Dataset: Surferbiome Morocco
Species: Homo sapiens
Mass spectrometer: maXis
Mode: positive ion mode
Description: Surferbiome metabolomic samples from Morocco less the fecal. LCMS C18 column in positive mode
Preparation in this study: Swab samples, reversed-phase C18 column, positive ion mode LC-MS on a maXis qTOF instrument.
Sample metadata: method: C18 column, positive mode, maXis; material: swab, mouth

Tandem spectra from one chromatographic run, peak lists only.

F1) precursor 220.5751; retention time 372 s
91.059 / 182 | 95.084 / 138 | 99.084 / 105 | 104.991 / 160 | 105.036 / 999 | 106.036 / 157 | 109.104 / 201 | 126.985 / 146 |
132.973 / 149 | 139.112 / 160 | 140.961 / 146 | 156.978 / 182 | 160.992 / 333 | 163.078 / 438 | 164.078 / 157 | 166.129 / 151 |
175.007 / 107 | 177.170 / 132 | 178.998 / 215 | 181.055 / 127 | 183.142 / 102 | 191.057 / 160 | 197.016 / 223 | 201.012 / 165 |
209.069 / 193 | 210.065 / 105 | 215.044 / 110 | 218.075 / 132

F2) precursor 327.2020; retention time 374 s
84.088 / 189 | 85.028 / 172 | 93.068 / 200 | 97.067 / 381 | 105.072 / 327 | 121.068 / 231 | 123.122 / 192 | 125.135 / 166 |
127.082 / 243 | 134.105 / 172 | 159.016 / 195 | 171.822 / 175 | 185.029 / 666 | 185.062 / 181 | 186.029 / 195 | 186.107 / 161 |
187.044 / 169 | 207.125 / 169 | 213.058 / 308 | 231.092 / 212 | 259.122 / 209 | 261.186 / 183 | 271.247 / 169 | 272.759 / 169 |
293.201 / 192 | 303.169 / 175 | 325.235 / 186 | 327.201 / 999

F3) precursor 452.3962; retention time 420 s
89.062 / 78 | 103.042 / 72 | 109.105 / 67 | 113.137 / 67 | 117.095 / 72 | 133.087 / 258 | 135.118 / 65 | 177.111 / 69 |
221.140 / 74 | 239.150 / 180 | 253.132 / 95 | 253.157 / 56 | 259.174 / 59 | 313.272 / 74 | 362.214 / 67 | 363.235 / 73 |
389.195 / 53 | 397.303 / 59 | 415.323 / 60 | 432.350 / 83 | 433.361 / 66 | 433.425 / 57 | 435.369 / 999 | 436.377 / 169 |
437.375 / 113 | 444.298 / 55 | 450.360 / 65 | 452.392 / 125

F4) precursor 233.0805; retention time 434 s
105.036 / 100 | 120.116 / 137 | 171.121 / 111 | 173.101 / 109 | 173.140 / 137 | 208.228 / 125 | 214.142 / 176 | 233.083 / 999

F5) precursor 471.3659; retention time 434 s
97.105 / 74 | 110.107 / 74 | 113.028 / 83 | 135.118 / 97 | 151.114 / 112 | 155.151 / 76 | 161.095 / 82 | 189.115 / 115 |
189.119 / 172 | 189.152 / 83 | 197.012 / 127 | 199.147 / 78 | 201.127 / 76 | 203.145 / 82 | 217.119 / 74 | 259.209 / 101 |
313.272 / 91 | 411.333 / 113 | 427.363 / 142 | 437.349 / 163 | 438.344 / 179 | 451.311 / 90 | 451.376 / 87 | 453.362 / 96 |
454.365 / 94 | 455.355 / 688 | 469.337 / 135 | 471.368 / 999

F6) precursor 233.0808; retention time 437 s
167.114 / 27 | 191.191 / 43 | 193.098 / 53 | 198.141 / 132 | 202.146 / 84 | 216.127 / 144 | 218.977 / 39 | 219.003 / 84 |
233.079 / 999

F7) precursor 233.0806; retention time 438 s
105.042 / 78 | 171.103 / 103 | 193.786 / 118 | 197.141 / 114 | 223.103 / 143 | 224.087 / 137 | 231.038 / 34 | 233.083 / 999

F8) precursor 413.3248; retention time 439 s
87.112 / 54 | 109.102 / 48 | 113.135 / 45 | 121.067 / 57 | 135.081 / 54 | 135.122 / 51 | 171.121 / 92 | 180.189 / 49 |
187.157 / 65 | 202.143 / 50 | 208.911 / 48 | 227.133 / 107 | 229.252 / 51 | 235.202 / 62 | 246.140 / 47 | 257.151 / 52 |
259.201 / 52 | 266.199 / 49 | 277.215 / 46 | 281.158 / 47 | 287.803 / 48 | 379.334 / 58 | 393.354 / 82 | 395.342 / 49 |
397.367 / 48 | 411.323 / 69 | 411.364 / 251 | 413.325 / 999

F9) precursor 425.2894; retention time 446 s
98.111 / 30 | 101.100 / 25 | 105.034 / 28 | 121.103 / 28 | 135.083 / 27 | 135.125 / 29 | 157.023 / 25 | 173.136 / 42 |
180.992 / 95 | 203.184 / 29 | 215.146 / 37 | 237.162 / 26 | 259.249 / 28 | 296.241 / 28 | 297.224 / 27 | 306.107 / 25 |
311.122 / 28 | 325.316 / 33 | 346.367 / 30 | 349.192 / 25 | 355.385 / 27 | 367.406 / 25 | 381.337 / 25 | 383.159 / 26 |
400.177 / 26 | 406.357 / 25 | 423.351 / 31 | 425.290 / 999

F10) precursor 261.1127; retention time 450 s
120.079 / 116 | 147.121 / 137 | 149.143 / 63 | 153.092 / 67 | 165.090 / 81 | 174.135 / 149 | 180.042 / 109 | 190.000 / 95 |
197.186 / 93 | 201.088 / 156 | 207.137 / 105 | 210.971 / 125 | 215.122 / 142 | 218.148 / 112 | 225.171 / 105 | 242.124 / 123 |
261.113 / 999

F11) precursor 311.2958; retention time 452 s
85.103 / 491 | 101.060 / 525 | 111.081 / 474 | 111.122 / 456 | 135.119 / 491 | 141.155 / 740 | 146.974 / 448 | 147.114 / 551 |
149.062 / 448 | 155.114 / 508 | 157.125 / 517 | 171.147 / 551 | 171.223 / 525 | 177.165 / 534 | 185.100 / 603 | 197.225 / 482 |
219.215 / 999 | 227.200 / 448 | 227.234 / 603 | 236.243 / 465 | 237.221 / 706 | 243.173 / 508 | 251.168 / 560 | 272.217 / 568 |
280.192 / 672 | 293.218 / 655 | 293.260 / 500 | 302.204 / 560

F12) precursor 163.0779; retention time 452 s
105.035 / 444 | 134.043 / 272 | 136.081 / 100 | 163.079 / 999

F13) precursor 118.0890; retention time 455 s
110.755 / 90 | 118.088 / 999

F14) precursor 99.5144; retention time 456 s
79.106 / 999

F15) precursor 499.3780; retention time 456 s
89.062 / 175 | 97.102 / 172 | 99.080 / 205 | 111.077 / 264 | 113.100 / 202 | 135.122 / 369 | 175.150 / 458 | 189.167 / 436 |
191.179 / 576 | 225.113 / 259 | 240.130 / 191 | 249.185 / 374 | 317.657 / 226 | 323.190 / 183 | 341.282 / 178 | 439.367 / 180 |
440.365 / 245 | 457.344 / 180 | 462.375 / 189 | 480.289 / 175 | 480.402 / 272 | 481.348 / 183 | 481.422 / 226 | 483.138 / 183 |
497.335 / 339 | 497.374 / 213 | 497.414 / 191 | 499.383 / 999

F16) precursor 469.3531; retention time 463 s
95.085 / 250 | 109.103 / 235 | 157.089 / 279 | 176.103 / 186 | 187.146 / 175 | 197.160 / 199 | 203.046 / 181 | 203.182 / 253 |
204.155 / 199 | 207.111 / 175 | 210.111 / 186 | 217.199 / 300 | 239.155 / 175 | 241.144 / 175 | 251.177 / 204 | 261.119 / 178 |
277.229 / 199 | 327.216 / 201 | 425.343 / 410 | 426.339 / 292 | 449.357 / 186 | 451.389 / 194 | 453.336 / 692 | 462.336 / 188 |
467.303 / 274 | 467.347 / 279 | 467.406 / 199 | 469.351 / 999

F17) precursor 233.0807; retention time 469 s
101.060 / 161 | 113.085 / 156 | 190.101 / 94 | 231.125 / 139 | 233.082 / 999

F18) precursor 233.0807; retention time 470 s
109.108 / 116 | 114.068 / 235 | 119.086 / 194 | 141.107 / 179 | 154.095 / 147 | 199.097 / 100 | 201.023 / 194 | 204.109 / 132 |
211.034 / 225 | 233.081 / 999

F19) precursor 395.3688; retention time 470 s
93.075 / 113 | 94.023 / 113 | 95.089 / 124 | 103.057 / 112 | 105.095 / 131 | 131.087 / 119 | 133.106 / 127 | 140.153 / 117 |
145.106 / 371 | 147.117 / 202 | 148.128 / 117 | 159.075 / 122 | 159.093 / 122 | 159.119 / 185 | 178.116 / 134 | 185.141 / 134 |
187.146 / 115 | 207.214 / 129 | 247.245 / 117 | 250.258 / 115 | 301.285 / 173 | 333.296 / 108 | 336.297 / 108 | 357.316 / 227 |
378.328 / 185 | 380.315 / 169 | 393.362 / 138 | 395.369 / 999

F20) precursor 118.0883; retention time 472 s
83.301 / 229 | 92.692 / 251 | 94.577 / 72 | 96.587 / 72 | 118.088 / 999

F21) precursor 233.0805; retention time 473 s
94.017 / 84 | 95.923 / 52 | 107.087 / 150 | 113.043 / 75 | 134.135 / 103 | 139.154 / 75 | 182.883 / 82 | 187.163 / 47 |
190.096 / 49 | 198.981 / 14 | 219.999 / 129 | 230.204 / 30 | 233.082 / 999

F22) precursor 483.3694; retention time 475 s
81.075 / 205 | 97.105 / 263 | 101.064 / 220 | 121.106 / 339 | 129.057 / 284 | 133.086 / 370 | 155.111 / 327 | 165.093 / 199 |
166.085 / 220 | 171.102 / 315 | 173.119 / 186 | 183.147 / 272 | 189.115 / 284 | 207.098 / 223 | 211.092 / 211 | 213.020 / 186 |
217.129 / 205 | 228.159 / 232 | 241.218 / 192 | 243.130 / 287 | 259.179 / 202 | 325.291 / 315 | 331.245 / 211 | 445.365 / 278 |
480.428 / 306 | 481.251 / 278 | 481.352 / 636 | 483.367 / 999

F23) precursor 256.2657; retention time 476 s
97.072 / 97 | 97.106 / 82 | 98.103 / 42 | 103.079 / 88 | 111.122 / 108 | 117.094 / 135 | 125.099 / 66 | 134.931 / 88 |
141.060 / 92 | 147.116 / 59 | 151.080 / 59 | 159.165 / 94 | 163.074 / 235 | 164.076 / 75 | 166.098 / 95 | 187.224 / 35 |
193.015 / 50 | 199.102 / 40 | 211.202 / 94 | 219.213 / 88 | 221.119 / 91 | 226.085 / 74 | 226.866 / 68 | 237.050 / 63 |
238.248 / 62 | 239.149 / 74 | 245.068 / 46 | 256.265 / 999

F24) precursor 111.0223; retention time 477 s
88.034 / 235 | 97.013 / 999

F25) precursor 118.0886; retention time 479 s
74.881 / 114 | 118.088 / 999

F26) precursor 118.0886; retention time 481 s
85.947 / 112 | 91.061 / 182 | 118.088 / 999

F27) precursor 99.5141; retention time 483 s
97.029 / 634 | 99.516 / 999

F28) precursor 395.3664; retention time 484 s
75.047 / 123 | 95.049 / 138 | 97.095 / 111 | 109.100 / 162 | 131.086 / 179 | 133.105 / 111 | 145.106 / 245 | 147.116 / 150 |
155.974 / 138 | 157.105 / 203 | 159.119 / 222 | 167.009 / 111 | 173.129 / 114 | 187.148 / 150 | 193.120 / 112 | 193.203 / 114 |
195.124 / 112 | 196.973 / 114 | 202.166 / 111 | 241.200 / 131 | 285.266 / 176 | 313.296 / 119 | 330.327 / 118 | 333.154 / 119 |
333.309 / 119 | 377.336 / 179 | 393.350 / 307 | 395.369 / 999

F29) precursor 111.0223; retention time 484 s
97.013 / 703 | 98.961 / 661 | 100.012 / 999 | 100.959 / 957 | 109.019 / 900

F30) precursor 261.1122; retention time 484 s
89.048 / 117 | 95.088 / 132 | 208.142 / 130 | 209.153 / 79 | 231.742 / 88 | 243.145 / 119 | 245.130 / 82 | 258.057 / 119 |
261.113 / 999

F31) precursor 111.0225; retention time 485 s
79.003 / 671 | 88.008 / 574 | 89.007 / 485 | 98.012 / 462 | 99.018 / 611 | 100.014 / 999 | 109.029 / 82 | 111.021 / 358

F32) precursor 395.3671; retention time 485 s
81.071 / 267 | 83.087 / 147 | 97.117 / 145 | 111.122 / 179 | 119.090 / 131 | 128.065 / 140 | 133.104 / 428 | 135.115 / 240 |
145.100 / 240 | 159.117 / 349 | 173.132 / 283 | 186.105 / 136 | 187.158 / 152 | 195.126 / 152 | 199.148 / 188 | 211.154 / 134 |
213.174 / 165 | 223.201 / 165 | 223.257 / 181 | 295.244 / 165 | 296.241 / 150 | 313.296 / 265 | 315.175 / 134 | 324.256 / 168 |
327.148 / 134 | 377.329 / 220 | 393.353 / 247 | 395.368 / 999

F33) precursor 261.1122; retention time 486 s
117.956 / 169 | 141.093 / 157 | 143.110 / 103 | 161.130 / 86 | 189.135 / 78 | 191.147 / 93 | 203.054 / 145 | 207.145 / 103 |
210.180 / 95 | 226.121 / 93 | 233.166 / 44 | 239.905 / 66 | 259.169 / 54 | 261.112 / 999

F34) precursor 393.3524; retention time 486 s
81.072 / 260 | 83.086 / 363 | 115.055 / 213 | 119.090 / 210 | 121.103 / 313 | 125.135 / 304 | 131.088 / 210 | 133.106 / 279 |
137.098 / 210 | 139.150 / 241 | 145.103 / 413 | 147.117 / 401 | 157.103 / 504 | 159.119 / 335 | 162.143 / 219 | 171.116 / 294 |
173.132 / 586 | 199.152 / 266 | 200.155 / 219 | 215.178 / 269 | 225.165 / 351 | 245.186 / 219 | 251.179 / 204 | 255.204 / 348 |
285.274 / 222 | 297.241 / 207 | 309.259 / 260 | 393.350 / 999

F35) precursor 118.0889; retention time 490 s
100.078 / 218 | 118.089 / 999

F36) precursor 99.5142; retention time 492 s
88.006 / 999 | 88.509 / 100 | 97.012 / 511 | 99.514 / 599

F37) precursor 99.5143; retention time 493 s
97.009 / 999 | 99.516 / 906

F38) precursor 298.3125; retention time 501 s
93.066 / 122 | 95.086 / 114 | 97.072 / 138 | 104.129 / 136 | 109.104 / 100 | 123.084 / 71 | 123.117 / 110 | 141.164 / 85 |
150.977 / 63 | 162.098 / 97 | 170.098 / 136 | 183.147 / 108 | 183.185 / 120 | 184.146 / 126 | 185.032 / 69 | 199.029 / 59 |
201.006 / 106 | 233.224 / 83 | 234.154 / 97 | 235.891 / 120 | 239.151 / 91 | 257.243 / 108 | 260.300 / 106 | 263.040 / 95 |
272.233 / 106 | 283.175 / 85 | 283.215 / 83 | 298.314 / 999

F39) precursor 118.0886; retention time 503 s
88.981 / 177 | 109.102 / 74 | 112.912 / 49 | 118.088 / 999

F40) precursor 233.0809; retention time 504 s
120.079 / 120 | 120.891 / 40 | 133.106 / 78 | 149.126 / 99 | 197.119 / 126 | 219.233 / 91 | 233.081 / 999

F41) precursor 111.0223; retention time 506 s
88.005 / 298 | 99.015 / 648 | 100.022 / 999 | 109.018 / 765

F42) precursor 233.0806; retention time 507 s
102.990 / 37 | 104.044 / 58 | 105.883 / 32 | 164.152 / 42 | 176.079 / 59 | 187.123 / 110 | 188.103 / 52 | 190.101 / 150 |
190.905 / 46 | 199.029 / 7 | 229.746 / 43 | 233.081 / 999

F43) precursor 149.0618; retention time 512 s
91.057 / 263 | 105.036 / 314 | 106.039 / 184 | 139.048 / 154 | 146.880 / 112 | 149.063 / 999

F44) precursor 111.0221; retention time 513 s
75.948 / 490 | 88.006 / 658 | 98.963 / 217 | 99.014 / 422 | 100.014 / 999 | 101.020 / 440 | 106.018 / 199

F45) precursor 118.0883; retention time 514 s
117.850 / 89 | 117.960 / 163 | 118.088 / 999 | 118.109 / 152 | 118.118 / 194

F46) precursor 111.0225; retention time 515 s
88.008 / 962 | 97.013 / 999 | 100.016 / 573 | 100.960 / 536 | 109.022 / 926

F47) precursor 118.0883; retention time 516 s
116.991 / 123 | 117.075 / 128 | 117.113 / 134 | 118.088 / 999 | 118.127 / 160

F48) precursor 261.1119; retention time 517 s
121.099 / 74 | 129.061 / 78 | 134.073 / 112 | 143.107 / 48 | 184.092 / 70 | 184.111 / 78 | 186.216 / 95 | 187.123 / 75 |
193.045 / 74 | 197.116 / 82 | 200.977 / 93 | 207.139 / 71 | 209.147 / 50 | 217.045 / 83 | 227.166 / 87 | 242.161 / 65 |
261.113 / 999

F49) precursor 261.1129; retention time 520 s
99.082 / 108 | 134.105 / 69 | 136.071 / 51 | 147.085 / 100 | 150.936 / 100 | 205.891 / 78 | 209.159 / 76 | 215.021 / 90 |
219.215 / 98 | 225.150 / 95 | 227.174 / 76 | 244.095 / 34 | 255.947 / 80 | 259.314 / 26 | 261.114 / 999

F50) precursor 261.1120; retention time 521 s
91.877 / 60 | 127.111 / 47 | 133.101 / 51 | 150.909 / 64 | 160.024 / 54 | 183.098 / 84 | 185.083 / 82 | 197.132 / 54 |
200.997 / 23 | 207.137 / 51 | 227.105 / 22 | 227.165 / 125 | 243.127 / 61 | 261.112 / 999

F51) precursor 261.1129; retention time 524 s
86.063 / 71 | 96.085 / 20 | 99.048 / 69 | 116.984 / 7 | 121.053 / 44 | 132.895 / 54 | 133.106 / 53 | 135.087 / 44 |
139.072 / 69 | 148.854 / 41 | 165.090 / 60 | 198.116 / 58 | 208.142 / 47 | 219.086 / 45 | 225.132 / 104 | 225.183 / 60 |
227.156 / 72 | 230.920 / 65 | 232.145 / 59 | 244.197 / 56 | 261.114 / 999
